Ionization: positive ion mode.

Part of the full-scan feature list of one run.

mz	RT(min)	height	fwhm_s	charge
1043.171	4.87	3.4e1	3	-
1089.122	4.87	3.3e1	3	-
731.111	4.87	3.2e1	3	-
776.076	4.87	3.1e1	4	-
633.094	4.88	1.3e2	3	1
512.198	4.88	1.3e2	4	1
513.082	4.88	1.1e2	4	-
1073.124	4.88	1.0e2	4	-
339.068	4.88	1.0e2	4	-
383.097	4.88	9.9e1	5	-
987.180	4.88	9.4e1	4	-
619.057	4.88	7.7e1	4	-
503.110	4.88	7.0e1	3	-
331.118	4.88	6.7e1	5	-
665.118	4.88	6.5e1	2	-
413.011	4.88	6.4e1	5	-
663.099	4.88	6.1e1	4	-
369.096	4.88	5.8e1	3	-
696.152	4.88	5.5e1	4	-
601.048	4.88	5.4e1	3	-
700.618	4.88	4.1e1	3	-
1083.143	4.88	3.4e1	2	-
363.062	4.89	1.2e2	5	1
531.097	4.89	6.0e1	5	-
663.109	4.89	5.3e1	4	-
733.061	4.89	5.3e1	4	-
499.067	4.89	3.6e1	4	-
471.173	4.89	3.2e1	2	-
748.079	4.89	3.1e1	3	-
618.063	4.89	3.0e1	4	-
350.006	4.90	1.3e2	6	-
229.976	4.90	8.3e1	6	-
396.013	4.90	4.7e1	5	-
367.010	4.90	4.2e1	4	-
469.175	4.90	5.8e1	4	-
141.961	4.91	9.0e1	74	-
251.184	4.92	6.0e1	5	-
182.981	4.94	3.5e1	5	-
698.180	4.96	1.1e2	3	1
393.994	4.96	7.2e1	4	-
372.124	4.96	5.9e1	3	-
386.142	4.96	3.4e1	4	-
365.041	4.96	1.3e2	9	-
736.080	4.96	1.2e2	4	-
102.014	5.02	5.0e1	14	-
182.970	5.03	3.3e1	4	-
102.017	5.04	5.6e1	5	-
501.176	5.04	4.2e1	3	-
169.980	5.07	3.3e1	9	-
182.191	5.07	1.1e2	4	-
335.059	5.11	4.2e1	5	-
612.097	5.11	3.4e1	2	-
559.194	5.12	3.7e1	3	-
186.958	5.12	7.9e1	17	-
191.144	5.12	6.4e1	3	-
222.097	5.18	6.6e1	2	-
238.096	5.18	5.1e1	5	-
384.150	5.18	3.9e1	2	-
188.112	5.18	3.3e1	5	-
111.986	5.24	3.3e1	8	-
149.048	5.26	3.7e1	4	1
111.982	5.31	4.1e1	4	-
237.116	5.32	3.6e1	4	-
839.313	5.35	4.5e1	4	-
154.993	5.36	5.2e1	29	-
128.953	5.40	8.1e1	60	-
502.164	5.40	4.3e1	4	1
102.015	5.41	4.8e1	19	-
1202.358	5.41	4.5e1	4	1
610.191	5.41	3.2e1	5	-
592.166	5.42	9.6e1	4	-
465.089	5.42	6.7e1	3	1
593.171	5.42	6.1e1	4	-
624.207	5.42	3.9e1	4	-
111.986	5.42	3.5e1	8	-
207.067	5.43	6.3e1	5	-
524.169	5.49	5.4e1	4	-
524.163	5.50	5.3e1	3	-
111.984	5.53	4.5e1	13	-
182.977	5.55	4.8e1	11	-
115.967	5.55	3.2e1	35	-
154.994	5.64	3.9e1	4	-
102.014	5.66	4.8e1	14	-
575.171	5.68	4.2e1	2	-
112.967	5.68	3.3e1	4	-
202.128	5.70	9.7e1	5	1
111.983	5.72	3.9e1	6	-
207.066	5.73	5.8e1	5	-
665.270	5.73	4.1e1	3	-
207.158	5.73	3.5e1	6	-
646.087	5.73	3.2e1	5	-
351.107	5.74	4.1e1	5	-
592.172	5.75	5.2e1	5	-
370.118	5.75	4.5e1	4	-
154.993	5.75	4.3e1	4	-
809.303	5.76	1.4e2	5	1
309.225	5.77	6.0e1	6	-
143.041	5.77	3.4e1	63	-
159.970	5.81	3.8e1	16	-
130.010	5.82	7.4e1	65	-
154.989	5.84	5.0e1	6	-
158.005	5.84	1.2e2	94	-
159.966	5.84	3.2e1	5	-
111.982	5.86	3.7e1	2	-
531.034	5.89	4.5e1	3	-
154.994	5.89	4.3e1	10	-
138.130	5.89	1.5e2	6	-
218.105	5.89	1.0e2	6	-
422.123	5.89	9.9e1	5	-
434.072	5.89	6.5e1	6	-
531.039	5.89	5.4e1	4	-
202.128	5.90	1.3e2	6	-
414.157	5.90	1.1e2	6	-
502.078	5.90	4.3e1	4	1
169.981	5.91	3.2e1	29	-
400.161	5.92	6.1e1	5	-
453.078	5.92	5.3e1	4	-
467.069	5.92	3.6e1	4	-
635.260	5.95	1.1e2	6	-
111.986	5.96	3.9e1	6	-
102.016	6.00	5.4e1	21	-
325.108	6.00	4.0e1	4	-
186.959	6.01	1.0e2	53	-
154.989	6.01	5.9e1	3	-
159.967	6.01	3.0e1	7	-
171.995	6.03	3.3e1	19	-
154.987	6.10	4.5e1	3	-
543.195	6.13	3.0e1	7	-
154.991	6.15	5.4e1	4	-
517.155	6.16	3.3e1	7	-
159.967	6.18	3.3e1	14	-
535.173	6.19	4.6e1	6	-
154.987	6.22	4.8e1	4	-
182.979	6.24	3.6e1	6	-
102.015	6.25	5.9e1	20	-
154.990	6.27	5.7e1	12	-
544.206	6.28	3.2e1	6	-
543.197	6.33	8.7e1	7	-
143.041	6.35	3.5e1	18	-
342.261	6.38	3.6e1	7	-
159.965	6.40	3.1e1	4	-
169.980	6.43	3.0e1	21	-
171.996	6.44	3.4e1	24	-
102.014	6.46	5.5e1	6	-
369.114	6.47	9.1e1	6	-
369.118	6.48	8.6e1	7	-
143.042	6.51	3.1e1	10	-
182.978	6.59	3.9e1	3	-
663.247	6.64	3.1e1	5	-
647.258	6.67	5.4e1	8	1
159.969	6.71	3.3e1	30	-
169.983	6.71	3.3e1	4	-
102.016	6.74	4.9e1	6	-
128.954	6.77	1.0e2	269	-
112.967	6.77	3.1e1	13	-
111.987	6.77	3.8e1	18	-
171.993	6.80	3.2e1	12	-
169.979	6.82	3.0e1	6	-
154.991	6.82	6.0e1	27	-
156.974	6.82	3.5e1	7	-
154.993	6.85	4.6e1	4	-
169.983	6.85	3.2e1	4	-
182.977	6.88	3.8e1	4	-
111.983	6.98	4.9e1	14	-
141.964	6.99	7.3e1	5	-
158.005	7.00	1.3e2	294	-
111.985	7.04	4.5e1	25	-
115.968	7.04	3.3e1	19	-
102.013	7.10	4.8e1	3	-
154.992	7.11	5.4e1	11	-
156.977	7.15	3.2e1	3	-
143.044	7.15	3.2e1	12	-
163.042	7.15	3.1e1	9	-
159.969	7.17	3.5e1	19	-
111.987	7.19	4.5e1	5	-
154.991	7.24	6.0e1	34	-
130.969	7.29	1.4e2	248	1
226.181	7.30	3.5e1	5	-
171.994	7.30	3.2e1	11	-
169.979	7.33	3.5e1	6	-
184.989	7.53	3.5e1	5	-
102.018	7.55	4.6e1	10	-
186.959	7.56	1.2e2	93	-
139.988	7.56	3.3e1	14	-
169.982	7.61	3.2e1	21	-
130.967	7.66	9.8e1	4	1
102.015	7.67	4.6e1	18	-
143.041	7.74	3.3e1	19	-
159.965	7.74	3.0e1	4	-
102.017	7.80	5.6e1	3	-
111.983	7.80	3.9e1	7	-
171.996	7.80	3.7e1	18	-
159.972	7.81	3.9e1	5	-
154.994	7.81	5.3e1	11	-
111.985	7.84	5.1e1	38	-
159.967	7.86	3.3e1	31	-
102.015	7.91	4.6e1	8	-
154.993	7.95	5.8e1	5	-
115.967	7.97	3.3e1	30	-
130.010	7.98	9.2e1	126	-
